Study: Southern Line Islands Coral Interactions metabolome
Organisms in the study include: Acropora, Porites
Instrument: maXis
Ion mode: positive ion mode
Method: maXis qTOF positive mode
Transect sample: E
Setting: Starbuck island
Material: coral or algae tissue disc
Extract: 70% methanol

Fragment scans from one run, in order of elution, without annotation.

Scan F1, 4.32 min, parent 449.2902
|| mass/charge || Relative intensity ||
|| 150.820 || 0.83 ||
|| 162.944 || 1.00 ||
|| 164.921 || 0.56 ||
|| 204.984 || 0.74 ||
|| 207.036 || 0.52 ||
|| 260.908 || 0.70 ||
|| 316.873 || 0.43 ||
|| 328.932 || 0.70 ||
|| 336.812 || 0.80 ||
|| 336.885 || 0.37 ||
|| 346.854 || 1.00 ||
|| 347.180 || 0.59 ||
|| 348.981 || 0.72 ||
|| 359.892 || 0.80 ||
|| 360.172 || 0.61 ||
|| 374.145 || 0.54 ||
|| 379.837 || 0.67 ||
|| 391.291 || 0.67 ||
|| 410.974 || 0.56 ||
|| 447.206 || 0.52 ||
|| 447.245 || 0.87 ||

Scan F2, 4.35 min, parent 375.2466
|| mass/charge || Relative intensity ||
|| 110.099 || 0.95 ||
|| 173.131 || 0.49 ||
|| 228.905 || 0.65 ||
|| 251.021 || 0.71 ||
|| 258.880 || 0.60 ||
|| 264.036 || 0.62 ||
|| 267.905 || 0.65 ||
|| 272.009 || 0.76 ||
|| 278.139 || 0.24 ||
|| 292.969 || 0.33 ||
|| 297.899 || 0.56 ||
|| 313.149 || 0.62 ||
|| 314.892 || 0.42 ||
|| 318.874 || 0.33 ||
|| 336.878 || 0.64 ||
|| 339.861 || 0.64 ||
|| 341.886 || 0.56 ||
|| 355.884 || 1.00 ||
|| 364.886 || 0.53 ||

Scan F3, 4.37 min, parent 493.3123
|| mass/charge || Relative intensity ||
|| 169.075 || 0.54 ||
|| 214.073 || 0.48 ||
|| 288.933 || 0.57 ||
|| 314.905 || 0.79 ||
|| 318.838 || 0.36 ||
|| 326.090 || 0.73 ||
|| 330.822 || 0.32 ||
|| 334.827 || 0.64 ||
|| 356.945 || 0.75 ||
|| 359.043 || 0.77 ||
|| 364.851 || 0.82 ||
|| 375.793 || 0.50 ||
|| 394.107 || 0.43 ||
|| 395.277 || 0.80 ||
|| 398.886 || 0.77 ||
|| 405.087 || 0.70 ||
|| 417.816 || 1.00 ||
|| 438.826 || 0.64 ||
|| 439.833 || 0.59 ||
|| 441.311 || 0.29 ||
|| 441.838 || 0.79 ||
|| 448.907 || 0.59 ||
|| 461.844 || 0.57 ||
|| 463.123 || 0.52 ||
|| 491.303 || 0.45 ||

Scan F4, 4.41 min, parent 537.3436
|| mass/charge || Relative intensity ||
|| 134.988 || 0.96 ||
|| 183.959 || 0.87 ||
|| 223.080 || 0.74 ||
|| 244.156 || 0.77 ||
|| 269.971 || 1.00 ||
|| 332.951 || 0.64 ||
|| 399.829 || 0.36 ||
|| 411.926 || 0.66 ||
|| 414.811 || 0.28 ||
|| 415.833 || 0.68 ||
|| 418.504 || 0.36 ||
|| 429.851 || 0.64 ||
|| 446.847 || 0.17 ||
|| 463.938 || 0.72 ||
|| 491.145 || 0.85 ||
|| 502.948 || 0.55 ||
|| 504.493 || 0.40 ||

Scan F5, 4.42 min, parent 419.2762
|| mass/charge || Relative intensity ||
|| 126.066 || 0.96 ||
|| 142.118 || 0.79 ||
|| 149.027 || 0.75 ||
|| 214.009 || 0.66 ||
|| 218.099 || 0.79 ||
|| 295.198 || 0.32 ||
|| 295.910 || 0.77 ||
|| 303.833 || 0.58 ||
|| 316.911 || 0.75 ||
|| 317.812 || 0.42 ||
|| 320.846 || 0.38 ||
|| 322.906 || 1.00 ||
|| 331.007 || 0.57 ||
|| 346.839 || 0.43 ||
|| 346.887 || 0.13 ||
|| 354.873 || 0.68 ||
|| 357.201 || 0.74 ||
|| 359.254 || 0.83 ||
|| 362.881 || 0.72 ||
|| 363.218 || 0.43 ||
|| 367.018 || 0.94 ||
|| 370.833 || 0.58 ||
|| 374.410 || 0.47 ||
|| 391.992 || 0.62 ||
|| 417.211 || 0.72 ||
|| 417.247 || 0.81 ||

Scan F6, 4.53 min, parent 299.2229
|| mass/charge || Relative intensity ||
|| 67.070 || 0.25 ||
|| 121.060 || 0.23 ||
|| 124.087 || 0.22 ||
|| 124.956 || 0.24 ||
|| 125.002 || 0.28 ||
|| 133.105 || 0.29 ||
|| 148.076 || 0.27 ||
|| 150.991 || 0.29 ||
|| 155.997 || 0.29 ||
|| 158.934 || 0.34 ||
|| 171.115 || 0.40 ||
|| 183.101 || 0.22 ||
|| 184.111 || 0.76 ||
|| 185.070 || 0.23 ||
|| 185.117 || 0.75 ||
|| 186.122 || 0.43 ||
|| 194.915 || 0.25 ||
|| 198.125 || 1.00 ||
|| 199.135 || 0.37 ||
|| 202.915 || 0.26 ||
|| 208.102 || 0.19 ||
|| 212.148 || 0.29 ||
|| 225.112 || 0.21 ||
|| 226.155 || 0.32 ||
|| 229.132 || 0.29 ||
|| 240.169 || 0.30 ||
|| 241.149 || 0.27 ||
|| 242.189 || 0.20 ||
|| 244.147 || 0.21 ||
|| 248.941 || 0.19 ||
|| 251.952 || 0.27 ||
|| 254.189 || 0.46 ||
|| 255.196 || 0.40 ||
|| 256.222 || 0.24 ||
|| 268.883 || 0.32 ||
|| 282.189 || 0.44 ||

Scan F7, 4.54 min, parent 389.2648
|| mass/charge || Relative intensity ||
|| 118.054 || 0.73 ||
|| 137.924 || 0.44 ||
|| 149.020 || 0.94 ||
|| 151.187 || 0.51 ||
|| 152.062 || 0.67 ||
|| 165.018 || 0.64 ||
|| 167.106 || 0.73 ||
|| 191.097 || 0.57 ||
|| 210.111 || 0.60 ||
|| 219.105 || 0.49 ||
|| 220.989 || 0.62 ||
|| 235.105 || 0.67 ||
|| 237.902 || 0.46 ||
|| 242.300 || 0.64 ||
|| 248.928 || 0.46 ||
|| 261.937 || 0.14 ||
|| 262.892 || 0.86 ||
|| 284.927 || 0.54 ||
|| 297.143 || 0.44 ||
|| 297.871 || 0.29 ||
|| 301.897 || 0.16 ||
|| 303.157 || 0.35 ||
|| 314.849 || 0.43 ||
|| 315.344 || 0.75 ||
|| 319.375 || 0.81 ||
|| 320.917 || 0.64 ||
|| 328.189 || 0.52 ||
|| 331.206 || 1.00 ||
|| 366.057 || 0.21 ||
|| 367.899 || 0.35 ||
|| 383.316 || 0.40 ||
|| 387.238 || 0.57 ||

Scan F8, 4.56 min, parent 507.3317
|| mass/charge || Relative intensity ||
|| 220.936 || 0.63 ||
|| 238.879 || 0.59 ||
|| 239.086 || 0.71 ||
|| 257.105 || 0.53 ||
|| 264.129 || 0.69 ||
|| 270.046 || 0.55 ||
|| 277.047 || 0.59 ||
|| 299.123 || 0.67 ||
|| 315.142 || 0.57 ||
|| 317.322 || 0.37 ||
|| 318.902 || 0.80 ||
|| 329.286 || 0.45 ||
|| 334.907 || 0.90 ||
|| 342.814 || 0.98 ||
|| 342.924 || 0.65 ||
|| 350.920 || 0.51 ||
|| 353.127 || 0.49 ||
|| 364.935 || 0.76 ||
|| 365.129 || 0.84 ||
|| 366.678 || 0.24 ||
|| 366.869 || 0.92 ||
|| 373.832 || 0.61 ||
|| 377.400 || 0.76 ||
|| 388.889 || 0.73 ||
|| 390.354 || 1.00 ||
|| 405.877 || 0.59 ||
|| 414.823 || 0.76 ||
|| 416.483 || 0.12 ||
|| 430.065 || 0.53 ||
|| 438.856 || 0.63 ||
|| 438.897 || 0.63 ||
|| 441.010 || 0.59 ||
|| 464.804 || 0.57 ||
|| 474.860 || 0.67 ||
|| 505.240 || 0.61 ||

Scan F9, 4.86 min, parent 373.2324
|| mass/charge || Relative intensity ||
|| 133.105 || 0.54 ||
|| 139.081 || 0.74 ||
|| 143.968 || 0.85 ||
|| 156.973 || 0.59 ||
|| 158.904 || 0.51 ||
|| 164.916 || 0.45 ||
|| 177.007 || 0.48 ||
|| 190.107 || 0.68 ||
|| 216.875 || 0.55 ||
|| 231.936 || 0.48 ||
|| 233.913 || 0.54 ||
|| 255.156 || 0.65 ||
|| 261.046 || 0.52 ||
|| 261.912 || 0.62 ||
|| 263.854 || 0.59 ||
|| 263.887 || 0.45 ||
|| 269.866 || 0.51 ||
|| 271.159 || 0.45 ||
|| 275.004 || 0.84 ||
|| 297.899 || 0.62 ||
|| 301.071 || 0.52 ||
|| 303.878 || 0.65 ||
|| 307.166 || 0.67 ||
|| 311.236 || 0.51 ||
|| 313.202 || 0.70 ||
|| 316.875 || 0.55 ||
|| 317.071 || 0.59 ||
|| 328.214 || 0.61 ||
|| 328.885 || 0.61 ||
|| 330.913 || 0.46 ||
|| 331.214 || 0.57 ||
|| 331.246 || 0.57 ||
|| 338.882 || 1.00 ||
|| 352.903 || 0.48 ||
|| 354.887 || 0.54 ||
|| 371.197 || 0.51 ||

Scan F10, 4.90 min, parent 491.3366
|| mass/charge || Relative intensity ||
|| 105.068 || 0.88 ||
|| 149.129 || 0.94 ||
|| 169.044 || 0.66 ||
|| 179.121 || 0.90 ||
|| 199.052 || 1.00 ||
|| 201.040 || 0.82 ||
|| 229.026 || 0.78 ||
|| 255.013 || 0.78 ||
|| 272.032 || 0.30 ||
|| 276.323 || 0.28 ||
|| 277.144 || 0.60 ||
|| 280.987 || 0.62 ||
|| 284.122 || 0.88 ||
|| 296.880 || 0.74 ||
|| 332.868 || 0.98 ||
|| 334.143 || 0.66 ||
|| 336.910 || 0.34 ||
|| 346.861 || 0.40 ||
|| 349.893 || 1.00 ||
|| 350.880 || 0.46 ||
|| 350.984 || 0.62 ||
|| 354.835 || 0.66 ||
|| 363.875 || 0.62 ||
|| 368.992 || 0.78 ||
|| 377.258 || 0.70 ||
|| 386.839 || 0.80 ||
|| 394.835 || 0.58 ||
|| 395.776 || 0.72 ||
|| 397.215 || 0.72 ||
|| 397.310 || 0.62 ||
|| 411.850 || 0.78 ||
|| 433.386 || 0.94 ||
|| 442.851 || 0.44 ||
|| 471.047 || 0.66 ||
|| 478.842 || 0.68 ||

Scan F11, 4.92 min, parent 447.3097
|| mass/charge || Relative intensity ||
|| 124.074 || 0.25 ||
|| 128.083 || 0.26 ||
|| 179.108 || 0.21 ||
|| 190.965 || 0.21 ||
|| 207.144 || 0.19 ||
|| 233.889 || 0.12 ||
|| 252.869 || 0.21 ||
|| 264.003 || 0.11 ||
|| 271.064 || 0.17 ||
|| 273.142 || 0.14 ||
|| 287.868 || 0.22 ||
|| 302.084 || 0.18 ||
|| 303.355 || 0.15 ||
|| 311.377 || 0.19 ||
|| 314.384 || 0.19 ||
|| 323.225 || 0.18 ||
|| 324.314 || 0.13 ||
|| 327.144 || 0.12 ||
|| 334.872 || 0.17 ||
|| 339.143 || 0.17 ||
|| 340.813 || 0.23 ||
|| 346.891 || 0.22 ||
|| 354.843 || 0.17 ||
|| 365.114 || 0.22 ||
|| 370.887 || 0.22 ||
|| 375.212 || 0.20 ||
|| 376.844 || 0.18 ||
|| 393.349 || 0.24 ||
|| 393.953 || 0.12 ||
|| 394.874 || 0.15 ||
|| 396.830 || 0.12 ||
|| 401.252 || 0.19 ||
|| 421.789 || 0.12 ||
|| 445.225 || 0.14 ||
|| 445.274 || 1.00 ||
|| 445.330 || 0.15 ||

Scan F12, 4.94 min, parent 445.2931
|| mass/charge || Relative intensity ||
|| 149.056 || 0.61 ||
|| 178.111 || 0.88 ||
|| 200.067 || 0.58 ||
|| 220.091 || 0.80 ||
|| 222.145 || 0.63 ||
|| 226.952 || 0.59 ||
|| 237.958 || 0.59 ||
|| 261.147 || 0.75 ||
|| 302.818 || 0.73 ||
|| 302.970 || 0.53 ||
|| 310.871 || 0.70 ||
|| 311.205 || 0.86 ||
|| 314.888 || 0.51 ||
|| 317.983 || 0.97 ||
|| 326.853 || 0.95 ||
|| 328.178 || 0.70 ||
|| 333.165 || 0.66 ||
|| 336.914 || 0.70 ||
|| 337.159 || 0.78 ||
|| 343.799 || 0.51 ||
|| 348.171 || 0.56 ||
|| 349.093 || 0.61 ||
|| 349.223 || 0.63 ||
|| 349.316 || 0.68 ||
|| 356.930 || 0.58 ||
|| 370.856 || 0.80 ||
|| 376.817 || 0.71 ||
|| 382.935 || 0.58 ||
|| 386.201 || 0.54 ||
|| 387.019 || 0.51 ||
|| 392.828 || 0.56 ||
|| 392.864 || 0.85 ||
|| 394.815 || 0.73 ||
|| 400.231 || 0.58 ||
|| 405.196 || 1.00 ||
|| 431.288 || 0.54 ||
